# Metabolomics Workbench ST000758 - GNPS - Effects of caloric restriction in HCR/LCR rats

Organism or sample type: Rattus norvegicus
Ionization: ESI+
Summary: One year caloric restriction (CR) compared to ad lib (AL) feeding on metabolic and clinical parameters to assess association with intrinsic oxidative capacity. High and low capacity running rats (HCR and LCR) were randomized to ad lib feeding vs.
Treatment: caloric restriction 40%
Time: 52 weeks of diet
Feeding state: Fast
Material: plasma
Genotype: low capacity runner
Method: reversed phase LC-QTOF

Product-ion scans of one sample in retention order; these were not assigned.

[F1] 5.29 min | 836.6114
Product m/z:
184.073, 776.479, 818.580
RelativeIntensity:
23, 6, 100

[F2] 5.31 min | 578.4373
Product m/z:
59.062, 117.052, 159.100, 353.326, 367.341, 383.325, 384.336, 385.351, 537.401, 578.430
RelativeIntensity:
9, 7, 11, 6, 26, 6, 24, 34, 23, 100

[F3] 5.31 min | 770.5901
Product m/z:
219.175, 349.200, 367.212, 367.334, 369.351, 383.329, 717.554, 735.555, 753.560, 770.584
RelativeIntensity:
18, 19, 17, 65, 100, 13, 54, 65, 31, 95

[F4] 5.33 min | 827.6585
Product m/z:
184.073, 809.586
RelativeIntensity:
19, 100

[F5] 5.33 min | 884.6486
Product m/z:
184.073, 665.528, 808.584, 822.491, 826.598, 852.613, 866.635, 884.641
RelativeIntensity:
14, 5, 100, 4, 71, 4, 8, 92

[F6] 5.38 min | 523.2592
Product m/z:
107.050, 131.051, 131.085, 144.054, 159.019, 159.082, 215.084, 253.128, 377.014, 523.261
RelativeIntensity:
8, 3, 5, 2, 5, 30, 4, 7, 2, 100

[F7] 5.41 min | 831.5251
Product m/z:
184.074, 219.174, 350.176, 568.338, 786.502, 813.608, 831.531
RelativeIntensity:
5, 8, 4, 7, 68, 25, 100

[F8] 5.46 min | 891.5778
Product m/z:
219.176, 564.358, 613.505, 614.526, 743.450, 745.544, 782.522, 799.518, 804.554, 874.602
RelativeIntensity:
41, 23, 24, 100, 19, 15, 19, 49, 36, 20

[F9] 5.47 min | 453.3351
Product m/z:
88.113, 187.037, 435.381, 453.333
RelativeIntensity:
3, 23, 3, 100

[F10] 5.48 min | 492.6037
Product m/z:
102.129, 251.035, 251.051, 307.113, 363.173, 419.235, 429.372, 447.363, 475.294, 475.320
RelativeIntensity:
100, 8, 12, 39, 67, 42, 19, 11, 63, 14

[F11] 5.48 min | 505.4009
Product m/z:
59.063, 167.029, 167.072, 199.112, 432.343, 445.366, 470.356, 470.372, 488.386, 505.403
RelativeIntensity:
63, 3, 8, 3, 7, 7, 5, 32, 5, 100

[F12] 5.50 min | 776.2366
Product m/z:
184.073, 281.050, 341.017, 355.070, 371.102, 429.086, 445.121, 503.107, 741.193, 776.233
RelativeIntensity:
11, 13, 10, 32, 33, 18, 17, 12, 17, 100

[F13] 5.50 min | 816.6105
Product m/z:
184.073, 798.599, 816.603
RelativeIntensity:
20, 100, 99

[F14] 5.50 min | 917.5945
Product m/z:
219.174, 469.363, 470.361, 471.371, 519.188, 524.281, 575.256, 631.330, 900.592, 917.605
RelativeIntensity:
24, 19, 27, 15, 8, 12, 7, 6, 6, 100

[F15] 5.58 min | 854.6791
Product m/z:
149.023, 184.073, 391.285, 429.373, 447.347, 836.611
RelativeIntensity:
5, 18, 39, 9, 14, 100

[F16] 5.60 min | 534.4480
Product m/z:
88.113, 129.056, 369.013, 369.343, 397.048, 415.064, 427.080, 451.753, 457.138, 534.446
RelativeIntensity:
72, 20, 7, 10, 11, 14, 29, 15, 15, 100

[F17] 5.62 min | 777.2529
Product m/z:
355.070, 356.069, 371.101, 372.100, 429.087, 430.085, 445.121, 446.123, 504.108, 742.197
RelativeIntensity:
100, 88, 93, 98, 45, 55, 42, 57, 42, 85

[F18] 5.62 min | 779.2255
Product m/z:
356.068, 357.073, 358.067, 371.099, 372.099, 373.097, 374.100, 447.119, 744.195, 779.229
RelativeIntensity:
8, 9, 7, 7, 9, 11, 8, 7, 17, 100

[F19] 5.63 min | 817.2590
Product m/z:
179.106, 184.075, 219.173, 470.227, 730.535, 744.458, 798.587, 799.605, 800.522, 817.263
RelativeIntensity:
30, 50, 58, 19, 68, 27, 24, 67, 48, 100

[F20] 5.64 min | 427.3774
Product m/z:
57.072, 139.107, 139.116, 165.087, 185.116, 203.128, 297.246, 315.262, 410.412, 427.375
RelativeIntensity:
5, 7, 7, 19, 60, 34, 14, 21, 14, 100

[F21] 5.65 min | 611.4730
Product m/z:
59.062, 266.999, 369.351, 370.350, 439.204, 495.258, 495.278, 551.330, 593.446, 611.474
RelativeIntensity:
11, 4, 24, 7, 17, 16, 6, 40, 6, 100

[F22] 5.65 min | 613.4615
Product m/z:
59.066, 149.134, 327.298, 369.350, 370.356, 578.439, 578.475, 595.460, 611.509, 613.471
RelativeIntensity:
2, 2, 7, 38, 18, 3, 5, 6, 3, 100

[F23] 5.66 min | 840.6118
Product m/z:
184.073, 782.575, 808.580, 822.601, 840.604
RelativeIntensity:
17, 4, 8, 76, 100

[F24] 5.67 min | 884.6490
Product m/z:
100.114, 184.072, 808.581, 826.595
RelativeIntensity:
4, 13, 89, 100

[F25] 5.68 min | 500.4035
Product m/z:
132.065, 189.165, 233.223, 237.165, 243.207, 273.258, 369.350, 483.364, 483.469
RelativeIntensity:
12, 10, 13, 4, 7, 6, 100, 6, 6

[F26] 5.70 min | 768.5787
Product m/z:
184.073, 365.196, 367.338, 369.353, 383.331, 384.338, 715.519, 733.536, 750.551, 751.547
RelativeIntensity:
21, 11, 23, 100, 37, 7, 12, 21, 8, 19

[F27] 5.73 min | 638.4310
Product m/z:
88.113, 279.116, 335.179, 509.187, 565.250, 621.311, 638.436
RelativeIntensity:
10, 4, 6, 31, 17, 100, 47

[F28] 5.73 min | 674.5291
Product m/z:
283.207, 285.223, 337.275, 339.292, 357.242, 359.255, 621.495, 639.504, 657.467, 674.534
RelativeIntensity:
10, 12, 32, 36, 8, 8, 25, 100, 13, 47

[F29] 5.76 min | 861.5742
Product m/z:
219.174, 524.268, 552.348, 575.266, 631.333, 743.436, 743.464, 770.498, 801.545, 861.568
RelativeIntensity:
39, 14, 12, 13, 26, 11, 8, 19, 26, 100

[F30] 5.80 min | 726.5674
Product m/z:
542.489, 543.494, 666.482, 667.485, 726.559
RelativeIntensity:
3, 16, 3, 29, 100

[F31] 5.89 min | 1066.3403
Product m/z:
184.073, 666.479, 703.575, 704.580, 725.555, 726.560, 1066.348
RelativeIntensity:
11, 6, 56, 26, 39, 21, 100

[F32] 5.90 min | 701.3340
Product m/z:
184.073, 339.307, 369.330, 369.349, 370.350, 383.331, 385.327, 666.516, 683.514, 683.541
RelativeIntensity:
100, 36, 9, 9, 30, 44, 29, 14, 17, 8

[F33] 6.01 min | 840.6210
Product m/z:
184.073, 782.568, 822.602
RelativeIntensity:
31, 57, 100

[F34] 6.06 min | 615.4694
Product m/z:
313.277, 369.352, 370.354, 580.368, 597.490, 598.457
RelativeIntensity:
9, 48, 100, 4, 5, 5

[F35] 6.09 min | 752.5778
Product m/z:
367.335, 369.351, 383.330, 569.513, 693.506, 699.532, 717.547, 734.563, 735.557, 752.575
RelativeIntensity:
26, 35, 42, 7, 14, 12, 12, 4, 12, 100

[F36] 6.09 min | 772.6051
Product m/z:
184.073, 185.078, 333.202, 351.213, 367.338, 369.229, 369.351, 701.549, 719.561, 737.564
RelativeIntensity:
31, 10, 8, 9, 9, 6, 100, 9, 33, 12

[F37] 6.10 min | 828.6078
Product m/z:
184.074, 623.499, 645.485, 769.477, 770.574, 810.596
RelativeIntensity:
8, 9, 79, 100, 5, 10

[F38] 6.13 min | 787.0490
Product m/z:
184.073, 365.189, 367.339, 369.350, 370.358, 383.193, 383.360, 401.202, 550.309, 787.051
RelativeIntensity:
30, 6, 12, 100, 13, 5, 6, 5, 5, 54

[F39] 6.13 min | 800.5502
Product m/z:
184.073, 369.350, 392.286, 429.371, 681.495, 739.591, 740.570, 782.560, 783.534, 800.559
RelativeIntensity:
3, 12, 3, 9, 3, 3, 30, 6, 3, 100

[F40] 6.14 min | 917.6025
Product m/z:
219.174, 346.176, 362.169, 363.181, 525.280, 564.338, 581.344, 743.442, 799.509, 917.598
RelativeIntensity:
17, 3, 4, 3, 4, 8, 5, 10, 43, 100

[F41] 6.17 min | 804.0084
Product m/z:
184.073, 369.350, 370.358, 413.267, 621.485, 745.480, 782.567, 783.573, 784.576, 785.582
RelativeIntensity:
73, 17, 17, 9, 22, 19, 88, 100, 26, 10

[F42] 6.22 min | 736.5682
Product m/z:
184.073, 367.334, 369.352, 383.332, 384.335, 516.514, 534.523, 683.533, 719.560, 736.570
RelativeIntensity:
9, 7, 18, 15, 4, 3, 4, 7, 11, 100

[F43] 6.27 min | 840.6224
Product m/z:
184.073, 782.567, 822.630, 840.614
RelativeIntensity:
13, 100, 6, 38

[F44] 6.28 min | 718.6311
Product m/z:
184.074, 185.077, 700.581
RelativeIntensity:
100, 21, 5

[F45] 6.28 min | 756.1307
Product m/z:
184.075, 315.200, 367.331, 369.347, 369.368, 370.363, 702.532, 703.557
RelativeIntensity:
100, 5, 12, 29, 13, 10, 5, 15

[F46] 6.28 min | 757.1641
Product m/z:
184.073, 367.331, 369.348, 371.363, 478.336, 502.324, 502.341, 516.519, 575.493, 721.560
RelativeIntensity:
100, 11, 45, 8, 25, 10, 10, 13, 22, 12

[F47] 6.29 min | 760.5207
Product m/z:
125.000, 184.073, 185.076, 186.078, 758.133
RelativeIntensity:
5, 100, 56, 31, 15

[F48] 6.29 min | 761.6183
Product m/z:
184.074, 185.077, 186.078, 187.081, 759.133
RelativeIntensity:
100, 47, 36, 5, 5

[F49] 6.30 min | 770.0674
Product m/z:
184.074, 579.534, 580.538, 581.540, 721.477, 752.549, 758.570, 759.570, 770.056
RelativeIntensity:
12, 12, 100, 18, 5, 6, 33, 28, 12

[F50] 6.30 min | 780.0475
Product m/z:
184.074, 185.076, 597.484, 721.475, 758.568, 759.570, 760.573
RelativeIntensity:
56, 6, 5, 8, 100, 95, 37

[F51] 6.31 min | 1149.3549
Product m/z:
184.073, 758.567, 759.571, 780.548, 781.553, 782.566, 783.570
RelativeIntensity:
7, 100, 18, 9, 9, 48, 5

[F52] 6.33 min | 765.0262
Product m/z:
579.532, 580.537
RelativeIntensity:
100, 21

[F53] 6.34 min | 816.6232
Product m/z:
184.074, 758.569, 816.619
RelativeIntensity:
13, 100, 23

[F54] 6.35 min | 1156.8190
Product m/z:
184.073, 758.567, 759.571, 760.574, 761.577, 762.572, 784.584, 785.589, 786.596, 1156.829
RelativeIntensity:
3, 21, 21, 14, 7, 1, 8, 9, 5, 100

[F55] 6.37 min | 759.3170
Product m/z:
125.000, 184.073, 185.076, 757.131
RelativeIntensity:
6, 100, 37, 12

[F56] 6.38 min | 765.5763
Product m/z:
579.533, 580.537, 748.547
RelativeIntensity:
98, 100, 12

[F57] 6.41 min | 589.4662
Product m/z:
161.136, 221.120, 369.352, 370.344, 370.361
RelativeIntensity:
8, 18, 100, 6, 5

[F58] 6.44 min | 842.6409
Product m/z:
184.073, 784.584, 842.633
RelativeIntensity:
11, 100, 31

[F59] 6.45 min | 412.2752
Product m/z:
319.195, 320.196, 321.201, 337.205, 345.205, 346.210, 377.194, 395.261, 395.384, 412.270
RelativeIntensity:
100, 49, 24, 26, 19, 30, 11, 9, 25, 69

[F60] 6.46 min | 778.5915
Product m/z:
184.073, 357.204, 369.352, 579.534, 725.549, 743.553, 743.581
RelativeIntensity:
6, 5, 42, 100, 9, 5, 4

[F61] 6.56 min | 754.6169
Product m/z:
333.206, 351.217, 367.336, 369.352, 370.355, 571.526, 695.516, 701.549, 719.558, 737.569
RelativeIntensity:
7, 8, 15, 100, 4, 6, 11, 8, 54, 5

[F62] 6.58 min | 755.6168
Product m/z:
184.072, 333.206, 367.336, 368.339, 369.350, 370.355, 702.553, 720.564, 734.568, 735.571
RelativeIntensity:
8, 8, 11, 12, 74, 100, 14, 84, 11, 8

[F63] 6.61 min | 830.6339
Product m/z:
184.073, 647.498, 771.493, 772.586
RelativeIntensity:
17, 7, 9, 100

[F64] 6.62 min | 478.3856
Product m/z:
88.113, 478.387
RelativeIntensity:
100, 52

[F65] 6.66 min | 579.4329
Product m/z:
161.134, 180.196, 211.097, 253.260, 369.355, 383.326, 506.393, 579.440
RelativeIntensity:
2, 1, 9, 5, 12, 1, 3, 100

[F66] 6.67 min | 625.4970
Product m/z:
147.121, 219.210, 221.112, 369.349, 370.354, 370.377, 590.451, 590.476, 608.467, 625.501
RelativeIntensity:
7, 8, 22, 47, 100, 15, 20, 49, 7, 91

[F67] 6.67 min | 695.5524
Product m/z:
383.331, 384.328, 580.536, 580.564, 677.529, 677.557, 678.583
RelativeIntensity:
100, 8, 31, 6, 8, 22, 4

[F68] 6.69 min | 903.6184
Product m/z:
219.174, 519.212, 524.281, 561.296, 575.265, 631.321, 817.563, 843.582, 861.599, 903.629
RelativeIntensity:
24, 15, 33, 18, 19, 27, 14, 100, 21, 56

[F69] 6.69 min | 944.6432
Product m/z:
635.452, 777.589, 782.572, 784.597, 800.502, 873.702, 891.673, 891.710, 891.745, 909.682
RelativeIntensity:
10, 9, 9, 17, 26, 40, 9, 100, 12, 32

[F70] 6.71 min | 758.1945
Product m/z:
184.073
RelativeIntensity:
100

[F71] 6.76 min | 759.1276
Product m/z:
184.073, 185.076, 370.356
RelativeIntensity:
100, 10, 4

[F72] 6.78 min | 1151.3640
Product m/z:
184.073, 723.493, 760.584, 761.588, 762.592, 782.563, 783.570, 786.598, 787.617, 1151.358
RelativeIntensity:
6, 4, 100, 35, 6, 54, 8, 11, 5, 50

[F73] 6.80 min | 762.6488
Product m/z:
184.074, 185.076, 186.078, 369.351, 760.143
RelativeIntensity:
100, 37, 16, 10, 7

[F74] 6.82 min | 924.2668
Product m/z:
281.051, 341.015, 355.069, 371.101, 429.089, 445.120, 503.111, 834.596, 889.229, 924.266
RelativeIntensity:
4, 5, 20, 18, 15, 13, 2, 4, 9, 100

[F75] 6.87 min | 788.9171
Product m/z:
125.000, 184.073, 185.076, 186.078, 786.076
RelativeIntensity:
5, 100, 48, 22, 11

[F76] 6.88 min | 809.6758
Product m/z:
184.074, 626.520, 750.511, 786.596, 788.604, 791.647
RelativeIntensity:
100, 8, 14, 13, 6, 5

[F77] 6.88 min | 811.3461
Product m/z:
125.000, 184.073, 185.076, 808.996
RelativeIntensity:
7, 100, 34, 14

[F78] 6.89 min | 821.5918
Product m/z:
184.074, 649.514, 786.596, 787.597, 788.608, 810.599, 811.604, 812.604, 813.613, 814.621
RelativeIntensity:
73, 16, 16, 31, 25, 100, 55, 47, 38, 22

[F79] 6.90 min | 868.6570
Product m/z:
184.073, 810.601, 868.651
RelativeIntensity:
10, 100, 25

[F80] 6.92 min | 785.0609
Product m/z:
184.072, 185.075, 369.351, 381.189, 383.378, 731.529, 749.560
RelativeIntensity:
100, 7, 28, 5, 4, 6, 11

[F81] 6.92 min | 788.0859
Product m/z:
125.000, 184.073, 185.076, 785.068
RelativeIntensity:
6, 100, 26, 6

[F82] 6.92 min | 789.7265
Product m/z:
184.074, 185.076, 186.078, 787.079
RelativeIntensity:
100, 47, 33, 8

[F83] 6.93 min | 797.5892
Product m/z:
184.073, 608.567, 625.516, 749.504, 786.598, 787.602, 788.604, 789.610, 790.610, 797.599
RelativeIntensity:
27, 23, 9, 12, 100, 18, 24, 18, 11, 74

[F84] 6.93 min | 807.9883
Product m/z:
184.073, 185.075, 786.599, 787.601, 788.602
RelativeIntensity:
45, 5, 96, 100, 27

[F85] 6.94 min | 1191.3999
Product m/z:
184.073, 786.599, 787.600, 808.586, 809.585, 810.597, 811.602, 1191.387
RelativeIntensity:
7, 100, 21, 7, 7, 56, 7, 12

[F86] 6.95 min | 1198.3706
Product m/z:
184.072, 786.598, 787.601, 788.604, 789.609, 790.616, 1198.371
RelativeIntensity:
6, 51, 81, 58, 20, 4, 100

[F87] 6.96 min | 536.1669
Product m/z:
147.066, 149.046, 281.051, 299.062, 326.965, 341.018, 415.038, 503.109, 519.139, 536.166
RelativeIntensity:
7, 5, 69, 17, 12, 10, 25, 32, 24, 100

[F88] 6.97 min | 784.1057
Product m/z:
184.073, 185.076, 369.350, 749.534, 762.576, 763.599
RelativeIntensity:
100, 7, 44, 6, 5, 6

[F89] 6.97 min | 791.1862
Product m/z:
184.074, 185.076, 186.078, 187.080, 369.350, 776.604, 777.618, 786.595, 787.601, 788.602
RelativeIntensity:
100, 42, 44, 14, 26, 22, 21, 43, 56, 43

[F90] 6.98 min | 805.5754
Product m/z:
184.073, 502.330, 506.359, 603.531, 663.439, 665.453, 786.600, 787.601, 788.605, 805.574
RelativeIntensity:
2, 10, 8, 4, 6, 2, 5, 2, 3, 100

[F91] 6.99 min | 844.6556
Product m/z:
184.074, 786.600, 844.653
RelativeIntensity:
10, 100, 22

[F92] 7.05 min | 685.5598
Product m/z:
203.180, 243.209, 299.203, 317.212, 367.335, 369.351, 370.357, 667.546, 685.551
RelativeIntensity:
3, 3, 4, 11, 3, 66, 7, 4, 100

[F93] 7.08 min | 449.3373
Product m/z:
59.064, 449.336
RelativeIntensity:
91, 100

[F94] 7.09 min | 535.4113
Product m/z:
167.070, 252.265, 253.273, 264.269, 265.273, 283.281, 440.131, 505.516, 517.519, 535.414
RelativeIntensity:
4, 9, 6, 38, 49, 7, 2, 3, 16, 100

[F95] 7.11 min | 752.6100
Product m/z:
331.190, 349.201, 367.211, 369.352, 389.305, 699.533, 717.544, 735.555
RelativeIntensity:
5, 9, 6, 100, 4, 11, 11, 10

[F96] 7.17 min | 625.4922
Product m/z:
59.064, 74.099, 264.265, 369.352, 370.352, 370.371, 534.527, 534.542, 552.541, 625.496
RelativeIntensity:
12, 4, 4, 7, 5, 1, 5, 5, 15, 100

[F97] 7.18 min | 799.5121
Product m/z:
184.073, 369.354, 370.358, 391.286, 392.288, 743.456, 762.589, 763.595, 785.599, 799.514
RelativeIntensity:
37, 31, 37, 21, 17, 16, 14, 10, 24, 100

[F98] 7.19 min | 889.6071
Product m/z:
219.174, 362.171, 524.272, 525.277, 686.380, 742.434, 743.448, 798.497, 799.513, 889.607
RelativeIntensity:
47, 11, 7, 7, 21, 17, 15, 8, 100, 79

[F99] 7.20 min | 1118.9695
Product m/z:
264.267, 516.515, 534.524, 552.534, 567.434, 574.515, 1118.969
RelativeIntensity:
7, 7, 100, 65, 8, 23, 42

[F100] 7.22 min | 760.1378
Product m/z:
184.073
RelativeIntensity:
100
